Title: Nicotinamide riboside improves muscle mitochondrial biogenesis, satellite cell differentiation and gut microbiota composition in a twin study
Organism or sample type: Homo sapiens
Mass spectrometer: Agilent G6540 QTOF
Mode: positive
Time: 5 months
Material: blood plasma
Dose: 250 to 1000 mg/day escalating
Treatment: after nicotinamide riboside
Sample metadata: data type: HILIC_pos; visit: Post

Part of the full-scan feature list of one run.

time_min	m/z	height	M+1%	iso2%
9.33	257.220	4.4e2	-	-
9.34	336.324	7.5e2	-	-
9.34	312.364	5.6e2	-	-
9.34	675.673	4.5e2	-	-
9.35	199.133	8.8e2	-	-
9.35	235.094	6.6e2	-	-
9.35	239.081	4.6e2	-	-
9.35	372.273	3.8e2	-	-
9.36	273.253	4.4e2	-	-
9.36	358.364	3.7e2	-	-
9.37	226.159	7.3e2	-	-
9.38	380.338	4.6e2	-	-
9.38	251.185	4.1e2	-	-
9.39	195.184	5.4e2	-	-
9.40	84.959	6.3e2	-	-
9.40	378.324	4.8e2	-	-
9.41	424.365	4.9e2	-	-
9.41	165.111	4.8e2	-	-
9.41	419.318	4.1e2	-	-
9.42	369.383	5.3e2	-	-
9.43	393.288	4.8e2	-	-
9.43	279.159	4.3e2	-	-
9.43	408.370	4.0e2	-	-
9.44	340.349	4.5e2	-	-
9.44	212.148	4.4e2	-	-
9.45	312.360	5.1e2	-	-
9.46	226.181	6.2e2	-	-
9.48	350.325	7.0e2	-	-
9.48	284.295	6.1e2	-	-
9.48	227.175	6.1e2	-	-
9.49	208.135	5.5e2	-	-
9.49	223.154	5.1e2	-	-
9.49	556.439	5.0e2	-	-
9.49	527.433	4.0e2	-	-
9.50	195.186	6.2e2	-	-
9.50	229.197	5.5e2	-	-
9.50	364.340	5.4e2	-	-
9.50	211.003	3.8e2	-	-
9.51	312.364	5.2e2	-	-
9.51	143.119	5.1e2	-	-
9.51	235.090	4.7e2	-	-
9.51	483.405	3.8e2	-	-
9.52	218.983	5.0e2	-	-
9.53	600.469	4.8e2	-	-
9.53	234.956	3.8e2	-	-
9.54	229.200	5.2e2	-	-
9.55	272.232	4.9e2	-	-
9.55	428.340	4.1e2	-	-
9.57	225.130	8.9e2	-	-
9.58	366.371	3.9e2	-	-
9.58	124.039	3.9e2	-	-
9.59	565.565	5.1e2	-	-
9.60	340.352	4.1e2	-	-
9.61	145.076	5.5e2	-	-
9.61	226.159	5.0e2	-	-
9.62	394.165	1.2e3	-	-
9.62	424.362	6.9e2	-	-
9.62	584.474	3.9e2	-	-
9.63	468.387	6.8e2	-	-
9.63	428.336	4.4e2	-	-
9.63	275.933	4.1e2	-	-
9.64	208.133	6.9e2	-	-
9.64	512.417	4.8e2	-	-
9.64	227.173	3.8e2	-	-
9.65	382.379	9.0e2	-	-
9.65	364.337	4.3e2	-	-
9.66	336.321	7.0e2	-	-
9.66	225.132	7.0e2	-	-
9.66	199.130	4.9e2	-	-
9.66	234.955	4.0e2	-	-
9.67	196.126	4.1e2	-	-
9.68	226.181	6.8e2	-	-
9.68	195.184	4.1e2	-	-
9.68	556.440	3.9e2	-	-
9.68	151.035	3.8e2	-	-
9.69	237.233	6.6e2	-	-
9.69	111.055	5.6e2	-	-
9.69	84.959	4.1e2	-	-
9.70	141.100	4.7e2	-	-
9.71	172.955	6.3e2	-	-
9.71	229.199	3.9e2	-	-
9.72	218.983	5.9e2	-	-
9.73	145.985	5.6e2	-	-
9.73	239.148	3.7e2	-	-
9.75	395.168	4.7e2	-	-
9.75	223.218	4.1e2	-	-
9.77	279.159	5.9e2	-	-
9.77	284.295	5.2e2	-	-
9.77	239.082	5.2e2	-	-
9.77	226.177	3.7e2	-	-
9.78	393.290	6.4e2	-	-
9.79	212.147	6.1e2	-	-
9.80	408.366	6.1e2	-	-
9.80	193.930	5.2e2	-	-
9.81	226.160	4.8e2	-	-
9.82	214.252	6.9e2	-	-
9.82	336.325	5.7e2	-	-
9.83	157.170	4.4e2	-	-
9.85	143.118	6.8e2	-	-
9.86	237.231	5.5e2	-	-
9.87	132.101	1.2e3	-	-
9.87	235.000	7.3e2	-	-
9.87	614.481	5.5e2	-	-
9.87	439.380	3.8e2	-	-
9.88	295.209	5.4e2	-	-
9.88	147.056	4.2e2	-	-
9.88	110.060	4.1e2	-	-
9.88	171.147	3.9e2	-	-
9.89	145.076	5.0e2	-	-
9.89	316.321	4.7e2	-	-
9.90	123.085	7.7e2	-	-
9.90	203.063	4.4e2	-	-
9.91	350.324	5.5e2	-	-
9.91	322.286	4.7e2	-	-
9.91	279.162	4.6e2	-	-
9.91	195.185	4.3e2	-	-
9.92	468.393	3.8e2	-	-
9.93	422.329	6.9e2	-	-
9.93	199.130	5.8e2	-	-
9.93	139.049	4.7e2	-	-
9.93	196.151	4.0e2	-	-
9.94	273.252	4.7e2	-	-
9.95	309.226	5.3e2	-	-
9.95	90.935	4.2e2	-	-
9.97	123.083	6.9e2	-	-
10.00	295.213	5.7e2	-	-
10.00	235.002	4.5e2	-	-
10.00	155.082	4.4e2	-	-
10.01	237.231	5.7e2	-	-
10.01	223.117	3.9e2	-	-
10.01	310.308	3.8e2	-	-
10.02	482.404	9.5e2	-	-
10.02	276.195	7.6e2	-	-
10.02	137.072	5.0e2	-	-
10.02	181.134	4.0e2	-	-
10.02	309.229	4.0e2	-	-
10.03	139.123	9.4e2	-	-
10.03	244.193	9.1e2	-	-
10.03	142.097	7.0e2	-	-
10.03	229.198	7.0e2	-	-
10.03	340.350	4.9e2	-	-
10.03	408.367	4.9e2	-	-
10.04	556.440	5.3e2	-	-
10.05	103.050	7.4e2	-	-
10.05	235.093	4.7e2	-	-
10.06	119.089	1.1e3	-	-
10.06	149.023	1.0e3	-	-
10.06	251.182	5.6e2	-	-
10.06	141.101	3.8e2	-	-
10.07	129.102	6.4e2	-	-
10.07	234.999	5.7e2	-	-
10.07	196.154	3.9e2	-	-
10.08	226.179	6.1e2	-	-
10.08	312.363	5.7e2	-	-
10.09	112.039	6.0e2	-	-
10.10	239.082	6.9e2	-	-
10.10	123.055	6.1e2	-	-
10.10	150.113	5.1e2	-	-
10.11	226.160	5.2e2	-	-
10.11	709.512	4.3e2	-	-
10.12	227.175	6.5e2	-	-
10.13	336.325	7.6e2	-	-
10.13	145.075	6.6e2	-	-
10.13	295.209	6.1e2	-	-
10.13	89.060	4.1e2	-	-
10.15	208.133	6.4e2	-	-
10.17	145.985	6.3e2	-	-
10.17	203.065	4.1e2	-	-
10.17	115.086	3.9e2	-	-
10.18	413.265	4.5e2	-	-
10.19	281.196	6.6e2	-	-
10.19	150.127	3.9e2	-	-
10.20	384.402	8.7e2	-	-
10.20	123.085	6.1e2	-	-
10.20	256.174	5.8e2	-	-
10.21	279.159	5.8e2	-	-
10.21	428.341	4.5e2	-	-
10.21	312.238	4.2e2	-	-
10.22	424.362	4.8e2	-	-
10.23	196.127	6.6e2	-	-
10.23	614.481	4.6e2	-	-
10.24	143.117	5.2e2	-	-
10.24	393.289	5.0e2	-	-
10.26	172.956	6.2e2	-	-
10.26	237.232	5.5e2	-	-
10.26	196.153	5.0e2	-	-
10.27	152.101	5.5e2	-	-
10.27	325.200	5.4e2	-	-
10.27	210.164	5.3e2	-	-
10.28	111.055	5.4e2	-	-
10.28	114.091	3.8e2	-	-
10.29	316.321	6.4e2	-	-
10.30	235.000	5.5e2	-	-
10.32	556.445	3.9e2	-	-
10.33	211.087	4.8e2	-	-
10.33	203.064	4.4e2	-	-
10.34	165.112	1.1e3	-	-
10.34	150.112	7.2e2	-	-
10.34	124.039	6.4e2	-	-
10.34	147.056	6.0e2	-	-
10.36	312.363	4.4e2	-	-
10.36	326.258	3.9e2	-	-
10.37	90.935	3.9e2	-	-
10.37	279.164	3.9e2	-	-
10.38	169.096	4.1e2	-	-
10.39	239.082	5.2e2	-	-
10.39	512.414	4.9e2	-	-
10.39	238.172	4.2e2	-	-
10.39	614.483	3.8e2	-	-
10.41	222.113	1.2e3	-	-
10.41	226.160	6.6e2	-	-
10.41	196.125	6.0e2	-	-
10.42	273.254	4.5e2	-	-
10.43	419.314	3.8e2	-	-
10.44	312.239	4.3e2	-	-
10.44	240.178	4.2e2	-	-
10.44	243.287	4.0e2	-	-
10.44	272.230	3.7e2	-	-
10.45	157.170	5.3e2	-	-
10.46	383.399	2.1e3	-	-
10.46	182.138	5.0e2	-	-
10.47	437.345	9.5e2	-	-
10.47	281.198	6.6e2	-	-
10.48	435.322	1.1e3	-	-
10.48	312.235	4.4e2	-	-
10.48	159.124	3.7e2	-	-
10.49	340.351	4.5e2	-	-
10.49	369.384	4.0e2	-	-
10.50	195.185	6.6e2	-	-
10.51	152.100	6.3e2	-	-
10.53	185.128	4.4e2	-	-
10.54	193.143	1.3e3	-	-
10.54	123.055	4.1e2	-	-
10.54	325.200	3.9e2	-	-
10.55	298.221	6.6e2	-	-
10.55	199.127	5.3e2	-	-
10.55	310.226	3.7e2	-	-
10.56	279.158	5.6e2	-	-
10.56	272.232	4.8e2	-	-
10.56	242.220	4.1e2	-	-
10.57	168.123	1.7e3	-	-
10.57	236.151	5.0e2	-	-
10.58	526.427	6.0e2	-	-
10.58	358.366	4.2e2	-	-
10.58	203.063	3.9e2	-	-
10.59	392.288	2.1e3	-	-
10.59	251.185	9.9e2	-	-
10.59	226.179	8.8e2	-	-
10.59	196.127	8.7e2	-	-
10.59	196.154	6.1e2	-	-
10.59	208.134	5.0e2	-	-
10.59	218.983	4.0e2	-	-
10.60	281.196	7.2e2	-	-
10.61	59.049	4.2e2	-	-
10.61	134.071	3.8e2	-	-
10.62	237.231	8.1e2	-	-
10.62	256.175	6.8e2	-	-
10.63	237.170	1.8e3	23	-
10.63	152.118	1.2e3	-	-
10.63	382.377	9.0e2	-	-
10.63	312.240	6.5e2	-	-
10.63	193.930	5.7e2	-	-
10.63	419.314	5.6e2	41	-
10.63	384.401	5.4e2	-	-
10.64	223.154	1.5e3	-	-
10.64	179.128	1.1e3	-	-
10.65	295.212	1.5e3	-	-
10.65	209.137	1.1e3	-	-
10.65	309.227	9.3e2	-	-
10.65	114.091	4.8e2	-	-
10.65	155.081	4.7e2	-	-
10.66	239.149	1.4e3	-	-
10.67	208.136	6.4e2	-	-
10.67	395.168	4.9e2	-	-
10.67	300.207	4.2e2	-	-
10.67	312.364	4.1e2	-	-
10.68	109.076	1.3e3	-	-
10.68	141.959	9.9e2	-	-
10.68	129.101	6.5e2	-	-
10.68	296.213	4.3e2	-	-
10.69	708.511	2.3e3	50	15
10.69	707.489	6.3e2	-	-
10.69	111.055	5.3e2	-	-
10.69	563.465	4.6e2	-	-
10.69	243.207	3.8e2	-	-
10.70	212.149	1.4e3	-	-
10.71	565.567	1.9e3	-	-
10.71	566.570	1.3e3	-	-
10.71	182.985	1.2e3	-	-
10.71	182.138	5.0e2	-	-
10.71	714.592	4.3e2	-	-
10.71	780.633	3.9e2	-	-
10.72	165.113	8.1e2	-	-
10.72	172.956	5.3e2	-	-
10.73	782.648	4.0e2	-	-
10.74	522.598	5.4e2	-	-
10.74	756.634	4.9e2	-	-
10.75	550.628	4.4e2	-	-
10.75	234.956	4.2e2	-	-
10.75	726.622	4.0e2	-	-
10.76	593.599	7.9e2	-	-
10.77	699.599	5.3e2	-	-
10.77	812.699	4.7e2	-	-
10.77	601.470	3.8e2	-	-
10.77	322.286	3.8e2	-	-
10.78	150.127	3.8e2	-	-
10.79	282.280	7.3e2	-	-
10.81	199.130	3.8e2	-	-
10.82	683.599	4.0e2	-	-
10.82	223.987	3.8e2	-	-
10.83	111.056	5.3e2	-	-
10.83	227.176	5.0e2	-	-
10.83	354.337	4.5e2	-	-
10.83	834.756	4.0e2	-	-
10.84	700.625	9.5e2	43	-
10.85	112.039	7.4e2	-	-
10.85	257.221	4.2e2	-	-
10.87	810.748	4.9e2	-	-
10.87	279.159	4.5e2	-	-
10.88	820.737	5.0e2	-	-
10.88	850.786	4.5e2	64	-
10.88	796.727	4.3e2	-	-
10.88	808.737	4.0e2	-	-
10.89	822.753	5.8e2	-	-
10.89	243.206	5.0e2	-	-
10.90	824.767	5.6e2	-	-
10.91	227.173	5.3e2	-	-
10.91	419.317	4.7e2	-	-
10.91	849.771	4.6e2	-	-
10.91	874.790	3.8e2	-	-
10.92	213.148	5.9e2	-	-
10.92	836.767	4.5e2	-	-
10.92	606.386	3.8e2	-	-
10.93	876.802	4.3e2	-	-
10.94	309.298	7.2e2	-	-
10.94	903.814	4.0e2	-	-
10.94	107.070	3.8e2	-	-
10.96	676.683	4.2e2	-	-
10.96	237.231	4.2e2	-	-
10.98	225.127	3.7e2	-	-
10.99	216.195	6.6e2	-	-
10.99	224.129	5.3e2	-	-
10.99	110.060	3.9e2	-	-
10.99	147.056	3.9e2	-	-
11.00	283.174	4.5e2	-	-
11.00	408.332	4.3e2	-	-
11.01	392.344	3.8e2	-	-
11.03	318.024	4.6e2	-	-
11.04	251.184	7.4e2	-	-
11.04	454.375	4.7e2	-	-
11.04	294.207	3.9e2	-	-
11.05	114.092	1.1e3	-	-
11.05	358.094	8.3e2	-	-
11.05	256.176	7.5e2	-	-
11.05	686.552	4.0e2	-	-
11.05	498.403	3.9e2	-	-
11.06	334.308	5.9e2	-	-
11.06	337.322	5.3e2	-	-
11.06	422.348	4.9e2	-	-
11.06	288.254	4.2e2	-	-
11.07	111.055	5.9e2	-	-
11.07	268.229	4.2e2	-	-
11.07	746.561	4.2e2	-	-
11.08	354.337	7.8e2	-	-
11.08	257.225	5.2e2	-	-
11.08	235.133	3.7e2	-	-
11.09	239.084	8.0e2	-	-
11.09	224.126	7.0e2	-	-
11.09	528.435	4.3e2	-	-
11.09	408.330	4.1e2	-	-
11.09	146.071	4.1e2	-	-
11.10	337.328	7.8e2	-	-
11.10	392.290	6.1e2	-	-
11.11	256.263	8.7e2	-	-
11.11	116.071	4.4e2	-	-
11.11	379.327	4.2e2	-	-
11.11	92.933	4.1e2	-	-
11.12	378.321	7.4e2	-	-
11.12	432.284	4.4e2	-	-
11.12	263.082	4.1e2	-	-
11.12	255.208	4.0e2	-	-
11.13	391.342	9.3e2	-	-
11.13	272.257	4.8e2	-	-
11.13	462.319	4.5e2	-	-
11.13	352.323	4.5e2	-	-
11.13	645.500	4.5e2	-	-
11.13	125.071	4.2e2	-	-
11.14	675.675	7.7e2	-	-
11.14	325.200	6.3e2	-	-
11.14	311.184	5.8e2	-	-
11.15	484.405	4.1e2	-	-
11.16	372.347	5.6e2	-	-
11.16	547.397	4.4e2	-	-
11.17	144.138	4.7e2	-	-
11.17	406.200	4.5e2	-	-
11.17	223.153	3.7e2	-	-
11.18	237.234	7.2e2	-	-
11.18	245.194	6.5e2	-	-
11.18	123.055	6.0e2	-	-
11.18	138.103	5.2e2	-	-
